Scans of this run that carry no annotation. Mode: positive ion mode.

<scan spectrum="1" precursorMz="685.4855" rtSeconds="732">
<Mz>138.100 147.068 158.964 193.203 224.071 224.091 226.954 227.131 232.913 269.008 281.056 341.015 359.032 362.920 367.106 379.303 411.831 429.086 430.131 430.911 478.940 496.247 517.417 554.345 624.548 640.563 664.431 664.477 665.484 669.544 669.621 681.422 682.368 682.480 683.248 683.433</Mz>
<ab>5 5 6 5 4 5 7 4 4 4 5 4 4 5 4 4 4 5 5 6 4 4 4 4 4 4 4 4 7 4 5 5 7 7 4 100</ab>
</scan>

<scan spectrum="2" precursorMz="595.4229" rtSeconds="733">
<Mz>142.066 170.092 171.053 175.158 184.886 189.095 226.949 229.232 243.123 292.227 296.333 324.373 342.186 358.393 359.011 362.927 392.940 456.874 458.406 461.039 464.525 483.541 488.947 492.553 507.279 509.248 525.280 526.287 537.026 538.576 539.598 547.266 549.572 587.920 592.636 593.312</Mz>
<ab>38 37 28 25 26 42 100 30 29 32 26 36 26 26 27 52 26 29 29 31 29 29 25 29 29 26 49 38 31 28 29 74 28 27 43 44</ab>
</scan>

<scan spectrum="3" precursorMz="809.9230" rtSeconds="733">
<Mz>129.992 131.074 135.100 148.110 150.127 151.127 158.961 159.965 217.105 226.950 228.958 264.935 282.141 295.190 362.928 366.904 369.206 387.238 423.334 437.489 438.235 440.942 469.917 470.924 474.942 522.245 531.241 537.905 539.242 539.318 540.247 541.245 541.332 605.892 615.253 745.626</Mz>
<ab>4 4 6 4 37 9 6 4 5 15 3 3 4 3 4 5 3 3 4 3 4 4 8 3 3 4 4 4 100 4 32 8 3 9 7 4</ab>
</scan>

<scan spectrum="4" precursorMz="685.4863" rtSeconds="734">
<Mz>226.951 429.091 430.910 440.202 496.267 498.284 498.897 665.458 681.345 683.434 683.616</Mz>
<ab>12 7 8 7 7 7 9 8 7 100 6</ab>
</scan>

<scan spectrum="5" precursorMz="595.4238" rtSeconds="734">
<Mz>126.105 156.115 158.967 184.908 199.094 206.967 255.295 287.147 294.948 312.303 313.236 315.889 317.210 328.317 331.160 346.259 361.111 375.202 411.181 430.905 466.541 485.429 492.551 506.571 518.296 525.283 526.293 530.448 538.586 539.598 592.651 592.880 592.914 593.418 593.452 593.506</Mz>
<ab>59 42 83 46 42 49 41 38 40 44 40 43 47 43 45 39 38 41 38 39 41 42 48 49 42 100 56 46 56 44 48 44 43 52 49 42</ab>
</scan>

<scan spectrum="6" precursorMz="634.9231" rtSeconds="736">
<Mz>147.080 158.963 201.157 209.111 221.158 226.918 226.950 227.953 243.937 282.288 293.163 294.933 298.966 321.862 333.954 360.986 362.926 363.929 364.928 399.269 420.906 430.913 447.207 469.947 486.938 498.894 566.886 568.901 569.312 570.326 594.655 594.941 598.899 599.386 617.442 633.393</Mz>
<ab>10 69 10 12 11 9 100 18 9 13 11 10 10 9 11 9 91 21 11 10 9 91 10 10 12 20 10 10 14 14 9 10 11 9 9 10</ab>
</scan>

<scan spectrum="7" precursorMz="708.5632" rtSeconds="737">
<Mz>383.142 439.203 440.205 495.266 496.269 497.272 551.329 552.333 553.332 607.391 608.398 663.454 664.457 665.459</Mz>
<ab>4 27 7 100 35 7 52 20 3 13 9 66 31 9</ab>
</scan>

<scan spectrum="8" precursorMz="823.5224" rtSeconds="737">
<Mz>134.140 158.193 162.129 163.124 164.143 226.950 227.140 265.968 336.936 403.243 476.258 493.271 524.234 531.242 537.252 538.258 539.260 565.241 566.260 581.271 607.255 625.270 626.277 685.435 686.435 687.443 687.526 736.458 737.440 761.429 779.486 805.457 806.468 821.480 821.519 821.579</Mz>
<ab>10 10 36 16 24 27 11 14 11 10 12 13 10 11 13 25 16 16 28 21 13 13 13 100 66 28 11 31 10 11 12 17 15 14 21 10</ab>
</scan>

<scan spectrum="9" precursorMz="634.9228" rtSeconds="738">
<Mz>117.091 158.964 226.952 228.960 261.130 265.958 271.177 282.312 294.934 329.255 331.164 362.925 365.712 401.932 407.181 430.848 430.914 430.984 431.918 469.921 470.931 492.293 496.944 498.895 565.202 566.900 567.466 569.317 594.937 595.296 595.408 631.413 632.420 633.363 633.408</Mz>
<ab>8 40 100 7 7 6 8 8 19 7 9 72 7 6 8 7 46 7 13 7 7 7 7 24 7 14 7 17 7 7 7 7 8 9 5</ab>
</scan>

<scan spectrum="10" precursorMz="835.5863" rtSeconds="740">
<Mz>158.966 171.060 171.100 173.078 174.082 175.125 176.089 176.163 200.951 215.150 226.952 228.955 265.961 294.936 307.301 354.055 362.930 394.899 401.931 430.912 431.914 493.254 498.900 503.319 529.380 566.888 634.873 636.890 680.456 685.425 702.863 711.383 712.378 771.487 831.436 831.867</Mz>
<ab>11 6 5 100 6 9 7 5 6 6 80 5 9 6 6 5 13 6 10 28 7 6 9 8 5 23 8 6 7 9 25 7 6 9 5 5</ab>
</scan>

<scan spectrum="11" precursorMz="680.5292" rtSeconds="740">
<Mz>158.964 226.951 265.967 268.979 275.162 299.989 307.333 326.886 345.155 362.918 383.134 403.110 419.111 439.201 440.206 478.361 495.265 496.267 551.325 552.335 595.853 607.388 608.398 613.348 614.338 650.394 663.450 664.263 664.458 665.457 666.469 677.404 677.442 677.509 678.479 678.525</Mz>
<ab>9 12 7 8 6 6 6 5 9 6 10 6 6 48 14 7 79 23 39 27 6 8 12 8 7 6 100 6 54 13 8 6 6 6 10 11</ab>
</scan>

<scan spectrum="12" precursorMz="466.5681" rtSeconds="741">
<Mz>123.120 158.015 197.978 214.250 226.952 227.956 242.249 242.277 243.294 265.959 294.937 363.930 377.193 404.102 419.266 419.335 424.399 433.221 463.169 463.274 463.511 463.774 464.197 464.282 464.540 464.776</Mz>
<ab>24 35 22 22 49 27 26 21 29 100 25 22 27 25 22 33 22 24 22 26 25 68 25 42 21 27</ab>
</scan>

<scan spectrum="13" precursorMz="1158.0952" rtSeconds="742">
<Mz>158.963 226.950 241.197 294.941 362.924 379.928 404.955 430.925 432.923 494.566 495.567 496.500 496.578 552.945 566.897 606.896 703.651 719.858 741.876 777.129 830.697 840.827 855.745 882.865 897.739 906.938 932.762 940.831 966.814 976.285 999.865 1043.379 1093.878 1115.379 1130.267 1135.726</Mz>
<ab>9 27 7 7 10 5 7 8 6 100 51 5 11 7 5 7 5 6 7 7 5 8 6 6 6 6 5 6 6 5 11 7 5 6 6 5</ab>
</scan>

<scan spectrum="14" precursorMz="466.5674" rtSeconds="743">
<Mz>149.022 150.125 158.964 190.900 213.967 226.953 265.959 266.956 268.969 312.166 332.175 345.248 357.204 375.233 385.263 393.201 401.931 410.483 426.180 433.296 463.284 463.780 464.288 464.501</Mz>
<ab>37 37 22 27 28 23 100 31 28 24 30 24 29 26 28 31 17 28 24 24 44 81 53 42</ab>
</scan>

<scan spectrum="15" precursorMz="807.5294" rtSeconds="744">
<Mz>150.128 226.952 265.959 294.939 362.922 430.915 459.220 487.254 504.245 515.245 516.242 531.236 532.241 533.250 549.239 550.264 551.253 559.234 560.240 577.243 578.247 591.259 592.259 593.264 605.903 607.310 609.273 610.275 673.892 729.437 730.428 758.435 776.531 789.457 790.467 805.451</Mz>
<ab>13 77 11 10 36 18 11 12 10 11 11 58 23 24 11 13 12 31 23 15 11 78 32 21 13 10 100 25 13 23 15 10 9 68 34 9</ab>
</scan>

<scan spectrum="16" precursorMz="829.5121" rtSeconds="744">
<Mz>158.960 226.952 270.974 284.932 309.244 352.817 352.904 362.923 374.844 420.967 430.909 476.305 516.341 533.236 537.228 538.226 555.237 556.233 571.227 572.239 581.215 582.219 583.238 583.879 587.266 588.398 599.234 614.242 625.847 631.257 632.261 633.272 774.801 826.577 827.655 827.704</Mz>
<ab>20 57 28 18 19 21 20 31 22 19 27 20 19 21 65 27 43 18 28 28 55 31 43 19 43 21 20 39 20 100 51 28 18 18 21 29</ab>
</scan>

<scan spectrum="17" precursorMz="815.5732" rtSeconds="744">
<Mz>150.130 151.127 158.965 223.017 226.949 236.982 245.119 300.906 325.069 326.883 342.201 362.920 373.200 383.882 416.131 450.263 470.888 489.237 498.888 523.528 526.121 533.279 536.238 539.237 605.270 610.107 637.133 647.461 678.917 679.944 713.371 751.508 809.823 811.558 812.750 813.450</Mz>
<ab>100 21 25 20 73 17 22 18 23 17 21 21 20 34 19 24 18 17 16 23 18 21 23 29 16 22 24 18 18 17 17 21 20 19 19 17</ab>
</scan>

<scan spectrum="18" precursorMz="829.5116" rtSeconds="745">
<Mz>158.967 200.952 216.924 226.950 244.170 294.939 302.203 302.708 306.734 352.898 362.931 389.269 430.915 437.190 470.923 486.913 494.567 538.250 539.239 549.486 552.516 556.862 571.240 572.237 581.213 582.218 583.231 587.280 599.213 613.237 624.840 631.253 632.251 810.560 827.574 827.729</Mz>
<ab>58 31 32 66 38 36 41 39 38 38 46 35 58 36 35 32 32 55 36 30 32 42 51 51 66 58 34 48 52 44 34 100 64 30 41 42</ab>
</scan>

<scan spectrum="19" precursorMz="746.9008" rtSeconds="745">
<Mz>134.020 135.001 156.992 226.953 243.940 244.933 325.062 333.155 338.212 346.129 362.927 409.163 415.073 430.930 441.294 442.294 447.911 472.912 533.266 537.927 552.291 613.361 653.316 683.439 684.347 684.451 693.346 694.350 695.364 706.347 709.381 709.624 710.386 710.483 711.377 744.822</Mz>
<ab>3 3 5 14 4 4 7 4 5 4 7 3 4 4 4 3 3 4 4 4 3 4 4 5 3 5 11 8 4 4 100 3 37 4 25 4</ab>
</scan>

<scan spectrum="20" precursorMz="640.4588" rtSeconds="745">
<Mz>108.079 129.987 144.996 158.959 159.003 226.950 242.922 253.061 265.961 276.938 283.306 364.929 379.117 403.235 416.265 430.917 439.140 493.561 494.521 509.146 514.877 524.822 551.258 564.498 569.321 570.779 570.851 573.850 585.491 593.574 599.495 605.903 621.673 637.397 637.502 638.389</Mz>
<ab>48 47 61 51 43 54 52 43 85 47 51 54 52 47 56 78 100 51 49 48 48 55 45 45 91 43 44 44 55 51 47 49 44 64 70 79</ab>
</scan>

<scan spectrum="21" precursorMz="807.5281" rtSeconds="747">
<Mz>158.962 165.015 226.949 227.955 255.234 265.957 270.977 297.204 362.922 372.670 401.973 430.912 487.259 498.907 503.243 531.236 533.253 534.260 537.915 549.241 559.235 561.221 566.888 591.258 607.299 607.412 608.295 609.274 610.267 634.885 729.432 742.413 790.462 804.560 805.361 805.494</Mz>
<ab>14 9 40 16 10 16 10 9 9 9 12 14 12 9 11 16 20 15 14 11 16 9 12 31 56 17 21 32 15 10 10 9 16 13 9 100</ab>
</scan>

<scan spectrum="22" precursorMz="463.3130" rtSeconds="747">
<Mz>111.041 135.000 158.960 159.965 189.085 200.100 215.087 226.952 242.292 254.278 264.307 270.309 294.941 314.720 393.209 393.698 394.209 397.176 398.860 409.126 415.255 417.455 419.315 420.212 420.286 420.314 449.837 461.319</Mz>
<ab>23 40 45 28 35 25 28 76 29 28 34 37 30 23 100 32 64 23 27 23 36 30 29 23 24 29 35 45</ab>
</scan>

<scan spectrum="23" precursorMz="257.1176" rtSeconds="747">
<Mz>159.088 189.101 255.160 255.186</Mz>
<ab>100 64 80 80</ab>
</scan>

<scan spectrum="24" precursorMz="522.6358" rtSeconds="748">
<Mz>80.070 141.983 184.890 184.984 189.202 226.951 241.176 265.158 270.316 271.312 282.315 310.348 317.224 330.849 386.166 388.841 413.036 413.068 413.258 415.234 436.446 449.858 455.321 456.844 469.990 472.907 480.503 486.802 492.712 505.501 519.309 520.164 520.578 520.800</Mz>
<ab>26 19 20 21 22 30 25 25 100 22 25 19 24 26 21 20 26 19 25 23 20 28 39 23 25 21 26 27 23 22 41 21 53 23</ab>
</scan>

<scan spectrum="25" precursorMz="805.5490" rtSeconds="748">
<Mz>156.988 158.966 175.957 226.952 265.188 265.966 294.936 362.923 430.918 435.349 498.896 504.263 533.255 534.255 535.263 537.926 559.230 566.887 591.258 591.399 592.267 593.293 607.289 608.297 608.423 609.275 609.298 610.289 619.942 634.875 714.442 731.454 760.463 770.850 789.480 803.798</Mz>
<ab>15 12 9 72 8 18 20 27 16 8 18 8 45 28 8 10 13 10 10 8 9 9 100 34 8 13 13 10 10 10 8 16 9 11 8 9</ab>
</scan>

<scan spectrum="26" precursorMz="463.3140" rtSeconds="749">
<Mz>85.098 149.025 158.963 189.082 214.265 226.950 240.271 242.283 243.115 248.815 254.145 256.954 267.965 293.179 327.193 327.387 337.171 356.899 358.144 375.997 377.101 377.983 393.211 394.218 408.068 419.321 421.421 429.725 436.134 460.811 461.171 461.230 461.274 461.304</Mz>
<ab>23 32 20 18 19 100 18 38 26 26 30 18 18 20 20 20 18 23 18 21 20 18 63 24 24 24 18 24 20 19 28 36 24 21</ab>
</scan>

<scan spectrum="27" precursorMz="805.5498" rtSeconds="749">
<Mz>158.966 159.970 192.085 226.952 227.953 235.142 266.971 329.241 362.921 401.949 430.918 494.556 498.902 523.596 525.292 533.256 534.256 535.272 537.916 566.888 580.303 593.327 597.357 605.891 607.291 608.296 634.414 634.897 637.425 670.787 713.431 731.455 732.467 770.897 802.592 803.471</Mz>
<ab>27 9 10 97 10 9 9 11 34 10 35 9 23 9 10 52 24 17 9 18 12 10 11 9 100 34 9 10 9 10 10 24 16 9 9 16</ab>
</scan>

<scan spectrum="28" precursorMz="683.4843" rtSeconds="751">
<Mz>95.073 158.972 189.101 197.987 198.808 207.048 209.138 215.105 226.967 227.971 240.103 245.121 330.265 334.947 355.089 394.240 397.217 398.396 414.960 430.945 436.248 490.352 495.384 513.281 522.639 611.440 613.380 614.412 635.372 647.244 649.413 667.792 679.609 681.436 681.657 683.482</Mz>
<ab>6 7 9 8 6 5 6 8 19 5 6 6 6 6 5 7 6 7 5 7 6 5 7 6 6 7 21 11 5 5 5 5 5 6 6 100</ab>
</scan>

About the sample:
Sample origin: Cyanobacteria
Acquired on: maXis
Preparation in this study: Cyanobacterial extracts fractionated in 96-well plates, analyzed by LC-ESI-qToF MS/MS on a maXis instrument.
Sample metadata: method: LC-ESI-qToF MS/MS, maXis
Dataset: Cyanobacteria
